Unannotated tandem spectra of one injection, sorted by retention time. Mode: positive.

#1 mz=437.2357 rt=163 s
major (> 33 %)	437.236
moderate (8–33 %)	111.074 153.849 189.129 253.083 315.126 326.074 381.294 409.177 424.221 430.718 435.174 435.220 435.432

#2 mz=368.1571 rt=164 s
major (> 33 %)	136.075 142.950 144.078 201.124 202.124 235.115 271.086 317.197 337.153 346.129 346.666 348.154 348.187 366.201

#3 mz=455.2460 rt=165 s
major (> 33 %)	116.063 217.118 228.149 239.089 261.135 295.077 327.149 452.207 453.117 453.234 453.519 455.251
moderate (8–33 %)	99.045 382.165

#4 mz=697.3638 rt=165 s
major (> 33 %)	697.359
moderate (8–33 %)	127.085 238.110 269.123 273.059 338.199 447.180 469.131 555.780 575.771 620.288 631.801 670.368 695.368

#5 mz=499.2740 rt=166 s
major (> 33 %)	178.118 195.964 247.094 261.135 265.171 283.122 329.150 361.137 391.670 398.176 441.888 479.242 497.503 499.274

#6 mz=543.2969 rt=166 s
major (> 33 %)	477.232 534.456 541.065 543.298
moderate (8–33 %)	131.042 133.088 177.110 223.136 423.233 476.866 504.381 522.610 532.489 536.773

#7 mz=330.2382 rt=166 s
major (> 33 %)	98.990 157.106 171.147 173.125 186.165 199.142 199.173 201.123 219.135 236.109 254.107 270.133 310.108 320.092

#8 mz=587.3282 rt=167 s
major (> 33 %)	329.146 338.169 449.721 471.215 488.237 502.929 513.202 521.257 555.273 579.952 583.798 584.922 585.646 587.321

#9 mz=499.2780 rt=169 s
major (> 33 %)	114.086 173.086 249.150 261.142 281.139 295.084 394.728 412.235 435.739 493.122 496.331 497.250 497.490 499.274

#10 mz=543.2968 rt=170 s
major (> 33 %)	185.116 261.130 267.140 309.163 408.191 505.284 507.502 508.937 509.267 536.907 540.295 541.284 541.322 543.303

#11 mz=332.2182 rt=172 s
major (> 33 %)	128.146 137.042 183.112 201.128 202.126 219.135 222.212 316.131
moderate (8–33 %)	162.938 175.106 199.108 220.060 271.128 312.373

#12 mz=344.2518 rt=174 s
major (> 33 %)	125.060 132.103 151.035 175.050 185.162 199.177 213.159 215.133 215.150 227.169 229.151 230.165 304.052 342.239

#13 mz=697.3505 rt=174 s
major (> 33 %)	697.359
moderate (8–33 %)	165.212 356.849 437.165 441.415 562.306 573.261 580.738 610.516 652.788 683.671 693.338 695.357 695.682

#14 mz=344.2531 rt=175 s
major (> 33 %)	185.164 213.157 342.251
moderate (8–33 %)	130.046 155.071 201.997 208.943 211.084 212.143 215.137 227.174 248.152 324.128 342.195

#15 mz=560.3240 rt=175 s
major (> 33 %)	543.298 560.320
moderate (8–33 %)	203.068 249.169 259.151 286.190 420.657 468.906 476.257 500.526 555.722 557.897 558.249 558.819

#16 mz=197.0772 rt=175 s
major (> 33 %)	151.037 158.007 169.092 174.978 179.070 195.004 195.163 197.076
moderate (8–33 %)	131.087 153.050

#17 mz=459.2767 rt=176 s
major (> 33 %)	118.962 142.123 162.058 213.168 227.104 235.110 239.086 240.132 314.219 419.955 433.987 447.499 453.260 456.176

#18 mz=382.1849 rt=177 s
major (> 33 %)	382.188
moderate (8–33 %)	85.962 176.018 187.146 210.113 244.127 267.128 268.232 278.080 295.778 306.230 329.185 350.873 379.697

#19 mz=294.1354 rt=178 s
major (> 33 %)	247.184 294.140
moderate (8–33 %)	142.050 179.097 181.095 186.087 191.892 211.061 231.023 233.082 237.214 251.307 263.113 292.134

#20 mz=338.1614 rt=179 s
major (> 33 %)	338.163
moderate (8–33 %)	98.956 120.094 166.086 199.072 205.101 219.123 301.864 309.131 323.183 335.157
minor (≤ 8 %)	273.125 287.141 336.190

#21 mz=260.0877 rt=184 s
major (> 33 %)	124.114 227.126 245.161 260.090
moderate (8–33 %)	131.085 196.129 199.915 214.146 218.072 223.073 243.165 244.118 258.130 258.246

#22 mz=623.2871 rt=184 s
major (> 33 %)	565.289 623.287
moderate (8–33 %)	131.074 219.105 223.761 225.174 227.074 379.260 388.168 566.288 589.017 589.302 616.338 620.451

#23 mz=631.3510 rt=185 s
major (> 33 %)	631.354
moderate (8–33 %)	89.026 133.083 277.974 349.174 393.216 516.345 525.287 540.583 543.364 545.193 587.330 589.321 629.841

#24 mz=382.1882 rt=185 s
major (> 33 %)	382.187
moderate (8–33 %)	169.992
minor (≤ 8 %)	81.021 85.010 120.080 166.091 196.145 219.173 229.115 230.120 249.118 254.139 363.049 371.198

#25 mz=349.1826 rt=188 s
major (> 33 %)	110.074 186.089 188.101 208.098 218.116 219.127 230.110 261.144 310.087 317.157 318.158 326.151 335.134 347.160

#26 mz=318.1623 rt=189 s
major (> 33 %)	318.164
moderate (8–33 %)	133.082 175.098 191.151 211.061 217.156 229.206 270.201 270.918 271.066 271.167 275.065 281.126 316.141

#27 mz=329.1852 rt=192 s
major (> 33 %)	115.089 132.836 133.089 178.118 181.124 186.089 188.103 223.082 279.187 286.143 297.320 304.123 305.151 312.134

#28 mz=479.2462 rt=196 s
major (> 33 %)	479.247
minor (≤ 8 %)	120.078 133.087 163.032 209.125 230.115 265.160 294.151 305.165 413.188 461.540 469.790 476.233 477.230

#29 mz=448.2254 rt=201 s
major (> 33 %)	448.227
moderate (8–33 %)	437.760
minor (≤ 8 %)	203.138 208.096 232.132 235.110 280.182 284.137 296.148 306.146 383.722 396.284 418.374 439.945

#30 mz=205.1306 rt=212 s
major (> 33 %)	205.131
moderate (8–33 %)	91.041 136.921 145.061 165.975 172.079 178.119 188.079 188.986 203.099
minor (≤ 8 %)	179.118

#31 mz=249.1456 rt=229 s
major (> 33 %)	249.145
moderate (8–33 %)	135.055 189.126 208.064 229.158 247.130
minor (≤ 8 %)	125.096 135.076 137.144 169.033

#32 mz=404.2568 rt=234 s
major (> 33 %)	124.154 126.055 160.133 173.115 185.164 194.119 195.126 214.137 217.133 218.128 218.150 231.102 245.133 386.253

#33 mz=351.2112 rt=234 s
major (> 33 %)	351.210
moderate (8–33 %)	78.953 107.075 129.065 147.101 169.090 181.122 199.114 225.081 236.066 237.104 239.090 287.154 291.117

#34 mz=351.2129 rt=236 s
major (> 33 %)	151.040 351.212
moderate (8–33 %)	99.045 101.058 110.066 183.104 191.099 228.131 278.210 294.089 295.149 306.233 335.117 349.019

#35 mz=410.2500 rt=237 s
major (> 33 %)	118.067 151.108 154.101 187.079 244.208 281.132 299.183 306.265 326.911 342.988 380.804 408.206 408.701 410.245

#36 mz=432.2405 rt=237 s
major (> 33 %)	432.242
moderate (8–33 %)	105.072 120.078 136.077 139.115 229.106 234.902 256.795 293.212 367.259 396.858 414.234 430.223 430.309

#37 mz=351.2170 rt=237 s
major (> 33 %)	349.201 351.212
moderate (8–33 %)	121.042 149.133 153.094 201.124 203.834 237.107 239.088 277.216 292.065 304.192 305.130 331.164

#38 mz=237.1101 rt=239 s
major (> 33 %)	237.108
moderate (8–33 %)	195.009 197.024 217.153 219.134 221.118 221.204 235.124
minor (≤ 8 %)	169.979 235.214

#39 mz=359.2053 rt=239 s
major (> 33 %)	359.205
moderate (8–33 %)	96.943 125.065 183.077 235.070 255.161 270.162 271.144 311.227 323.294 324.189 328.179 343.703 357.251

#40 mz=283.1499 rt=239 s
major (> 33 %)	283.151
moderate (8–33 %)	105.068 138.992 143.064 185.086 219.214 225.831 228.086 237.113 247.165 262.107 263.203 281.135 281.165

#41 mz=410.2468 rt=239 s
major (> 33 %)	133.103 151.033 186.100 193.085 194.087 203.110 227.158 271.200 285.211 336.210 363.120 377.223 392.280 408.283

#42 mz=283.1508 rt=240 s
major (> 33 %)	283.150
moderate (8–33 %)	120.952 153.087 157.117 219.206 223.084 223.089 229.224 236.170 243.239 247.244 267.031 274.824 281.169

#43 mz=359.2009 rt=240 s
major (> 33 %)	108.997 121.064 123.036 167.106 176.042 267.151 271.144 294.202 296.199 297.104 299.193 318.229 357.142 357.176

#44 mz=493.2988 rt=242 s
major (> 33 %)	109.063 189.104 219.072 227.191 238.122 251.137 259.087 261.241 277.185 291.110 355.928 425.209 457.214 475.246

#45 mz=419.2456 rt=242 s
major (> 33 %)	113.061 121.034 186.122 189.118 213.107 217.135 240.966 260.155 293.196 309.176 329.160 353.054 383.212 417.210

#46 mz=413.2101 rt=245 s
major (> 33 %)	237.116 360.074 413.213
moderate (8–33 %)	217.080 225.105 237.064 246.153 298.141 299.214 319.192 341.243 394.242 411.192 411.225

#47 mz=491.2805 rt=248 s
major (> 33 %)	491.281
moderate (8–33 %)	141.057 186.105 203.028 213.124 241.086 249.138 251.164 301.163 340.244 435.269 485.260 487.587 488.576

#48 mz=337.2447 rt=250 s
major (> 33 %)	126.053 147.050 162.080 222.155 226.187 242.978 258.901 268.163 271.161 275.111 297.131 335.184 335.222 337.243

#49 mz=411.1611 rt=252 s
major (> 33 %)	409.235 411.157
moderate (8–33 %)	138.015 154.932 155.071 202.113 236.084 247.121 263.132 283.151 311.100 344.955 395.213 409.180

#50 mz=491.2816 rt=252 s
major (> 33 %)	491.282
moderate (8–33 %)	102.071 119.090 141.048 229.100 254.164 317.168 362.173 396.022 441.256 470.338 488.888 489.264 489.302

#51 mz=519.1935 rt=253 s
major (> 33 %)	519.195
moderate (8–33 %)	111.080 145.023 198.101 452.841 455.188 517.278
minor (≤ 8 %)	251.080 323.677 374.784 375.092 457.154 484.335 493.011

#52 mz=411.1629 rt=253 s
major (> 33 %)	411.161
moderate (8–33 %)	176.946 221.275 251.155 267.171 271.135 345.192 349.246 368.201 387.717 392.197 403.991 409.253 409.317

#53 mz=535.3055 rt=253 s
major (> 33 %)	535.307
moderate (8–33 %)	108.091 115.072 126.071 201.016 265.115 333.206 346.154 353.080 433.249 475.250 475.888 533.285 533.448

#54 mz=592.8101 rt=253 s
major (> 33 %)	130.107 172.112 231.100 235.143 245.131 440.233 507.146 531.528 564.337 574.562 584.639 587.554 588.312 592.810

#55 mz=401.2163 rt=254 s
major (> 33 %)	401.219
moderate (8–33 %)	154.086 168.891 209.073 217.135 246.100 286.201 314.042 321.254 361.178 365.194 385.197 398.720 399.225

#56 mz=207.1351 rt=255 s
major (> 33 %)	207.136
moderate (8–33 %)	122.071 131.083 139.008 143.994 150.037 163.177 175.113 177.060 179.086 186.067 189.077 191.173 205.126

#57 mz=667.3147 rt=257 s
major (> 33 %)	155.069 173.077 367.229 375.220 407.190 433.211 452.156 501.123 539.247 561.259 565.331 605.242 647.597 649.293

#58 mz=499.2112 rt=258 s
major (> 33 %)	499.214
moderate (8–33 %)	131.087 200.819 254.139 285.185 299.314 327.189 361.231 365.008 368.248 452.037 483.876 497.183 497.228

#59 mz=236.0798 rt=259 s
major (> 33 %)	111.081 123.081 134.073 135.122 161.132 181.063 181.124 192.039 208.903 210.226 214.067 229.079 236.082
moderate (8–33 %)	163.076

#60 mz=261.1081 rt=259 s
major (> 33 %)	261.108
moderate (8–33 %)	85.962 104.045 111.081 119.084 161.137 215.131 228.116 241.111 241.133 242.095 245.161 259.100
minor (≤ 8 %)	230.038

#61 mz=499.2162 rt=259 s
major (> 33 %)	499.218
moderate (8–33 %)	123.116 151.119 227.750 261.112 276.182 312.155 339.199 350.206 461.322 475.129 485.269 496.283 497.290

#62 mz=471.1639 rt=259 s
major (> 33 %)	93.069 107.085 133.087 239.091 267.161 269.126 291.134 297.190 335.230 339.771 453.303 468.196 468.262 469.282

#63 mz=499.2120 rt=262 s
major (> 33 %)	499.217
moderate (8–33 %)	243.062 297.121 393.199 438.239 497.249 497.288
minor (≤ 8 %)	132.965 135.008 276.162 292.103 362.937 433.361 479.115

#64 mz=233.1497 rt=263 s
major (> 33 %)	170.966 173.057 217.103 233.148
moderate (8–33 %)	79.919 171.086 174.995 226.208 231.099

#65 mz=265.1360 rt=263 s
major (> 33 %)	149.097 236.109 246.225 265.138
moderate (8–33 %)	123.041 160.905 189.090 190.096 217.059 227.104 227.191 245.070 263.123 263.165

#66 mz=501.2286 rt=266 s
major (> 33 %)	501.232
moderate (8–33 %)	239.149 242.172 260.987 265.148 335.933 359.217 389.773 392.663 429.269 433.216 499.217 499.269 499.564

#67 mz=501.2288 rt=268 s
major (> 33 %)	501.231
minor (≤ 8 %)	155.073 173.136 239.094 273.223 300.017 346.184 355.155 362.276 369.260 438.264 481.257 495.764 499.294

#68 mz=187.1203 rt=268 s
major (> 33 %)	187.122
moderate (8–33 %)	95.078 123.892 139.074 140.080 165.079 168.963 185.132
minor (≤ 8 %)	125.990

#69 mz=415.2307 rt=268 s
major (> 33 %)	171.094 415.230
moderate (8–33 %)	105.001 182.149 201.005 214.192 228.122 249.078 281.026 282.305 296.172 321.236 368.183 382.285

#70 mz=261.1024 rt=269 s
major (> 33 %)	261.106
moderate (8–33 %)	108.080 115.049 151.072 155.061 199.130 214.087 231.156 259.096 259.125 259.177
minor (≤ 8 %)	209.047

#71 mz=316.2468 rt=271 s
major (> 33 %)	316.250
moderate (8–33 %)	102.957 110.101 120.055 165.061 189.112 190.192 195.869 250.172 260.932 290.171 291.073 298.244 300.890

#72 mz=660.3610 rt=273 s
major (> 33 %)	147.099 160.070 233.070 243.130 258.018 409.104 445.086 485.216 507.236 539.598 558.264 603.104 622.768 629.522

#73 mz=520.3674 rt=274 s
major (> 33 %)	195.115 226.130 246.015 274.221 293.172 335.178 339.947 363.162 367.720 439.903 457.244 471.254 514.750
moderate (8–33 %)	250.176

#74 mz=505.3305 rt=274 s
major (> 33 %)	97.068 194.107 249.112 252.181 259.000 351.212 367.797 373.179 402.900 481.938 485.111 502.285 505.332
moderate (8–33 %)	263.120

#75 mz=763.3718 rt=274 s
major (> 33 %)	763.373
moderate (8–33 %)	137.067 220.947 221.139 227.068 245.151 365.712 433.154 442.256 455.182 481.186 689.758 734.111 761.085

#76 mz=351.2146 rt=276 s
major (> 33 %)	351.215
moderate (8–33 %)	163.114 164.127 196.092 239.085 274.152 293.172 294.175 301.214 304.262 309.163 331.197 334.312 349.208

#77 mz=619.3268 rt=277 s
major (> 33 %)	457.278 619.330
moderate (8–33 %)	203.053 204.064 225.084 270.290 365.101 366.882 442.344 458.278 499.996 533.651 599.015 602.820

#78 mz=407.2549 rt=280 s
major (> 33 %)	407.254
moderate (8–33 %)	101.060 127.105 136.890 139.050 168.082 183.096 223.037 235.131 268.190 289.137 293.195 344.213 405.260

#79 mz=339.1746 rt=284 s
major (> 33 %)	241.086 241.305 303.096 331.747 337.103 339.178
moderate (8–33 %)	91.896 163.141 199.108 225.156 239.091 283.258 301.207 337.262

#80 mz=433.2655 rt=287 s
major (> 33 %)	365.278
moderate (8–33 %)	91.048 139.060 214.198 226.951 340.262 363.208 363.917 385.248 410.175 415.294 430.226 431.280 431.358

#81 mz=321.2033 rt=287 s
major (> 33 %)	191.124 223.091 261.122 283.205 319.191 321.202
moderate (8–33 %)	136.049 163.146 209.957 286.035 299.893 302.369 303.231 311.241

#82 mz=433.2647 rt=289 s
major (> 33 %)	121.047 123.045 156.993 174.109 220.001 223.070 365.280 366.283 373.267 390.748
moderate (8–33 %)	193.085 248.739 356.202 431.267

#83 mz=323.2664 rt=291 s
major (> 33 %)	262.213 323.268
moderate (8–33 %)	263.214 321.051 321.208
minor (≤ 8 %)	87.074 119.045 162.129 201.138 229.221 238.163 264.239 285.284 321.297

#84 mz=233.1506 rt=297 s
major (> 33 %)	233.149
moderate (8–33 %)	125.096 147.017 171.136 195.060 202.161 213.154 214.114 231.120
minor (≤ 8 %)	216.031

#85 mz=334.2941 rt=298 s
major (> 33 %)	298.270 316.286 334.294
moderate (8–33 %)	120.063 135.115 166.088 231.048 264.118 276.242 280.261 289.226 317.289 317.324 317.679

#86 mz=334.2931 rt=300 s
major (> 33 %)	95.028 202.068 280.842 316.283 332.312 334.296
moderate (8–33 %)	82.931 155.885 183.179 251.193 252.245 295.234 297.241 305.983

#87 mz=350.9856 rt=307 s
major (> 33 %)	272.983 348.991 350.986
moderate (8–33 %)	77.045 157.804 180.076 233.161 240.058 274.984 285.168 334.235 348.234 349.203 349.274

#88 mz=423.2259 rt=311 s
major (> 33 %)	423.229
minor (≤ 8 %)	127.114 130.087 171.135 219.120 288.911 293.170 337.822 352.049 353.286 355.170 376.215 407.190 420.223

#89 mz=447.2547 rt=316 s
major (> 33 %)	445.236 447.258
moderate (8–33 %)	148.963 171.138 237.226 285.944 304.171 364.118 422.212 422.229 422.235 439.915 445.311 445.736

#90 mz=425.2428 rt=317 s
major (> 33 %)	423.227 423.728 425.245
moderate (8–33 %)	123.078 132.076 175.068 191.110 220.938 271.164 287.157 356.209 364.168 373.848 384.673

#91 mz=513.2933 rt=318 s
major (> 33 %)	511.283 511.782 513.288
moderate (8–33 %)	109.068 127.109 241.794 277.188 301.100 376.215 467.253 501.928 506.967 510.268 510.950

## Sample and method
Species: Homo sapiens
Mass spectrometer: maXis
Preparation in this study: Skin swabs extracted in 50% ethanol, analysed by LC-MS/MS on a Bruker maXis qTOF.
Sample: time: day 10; material: facial skin swab
Project: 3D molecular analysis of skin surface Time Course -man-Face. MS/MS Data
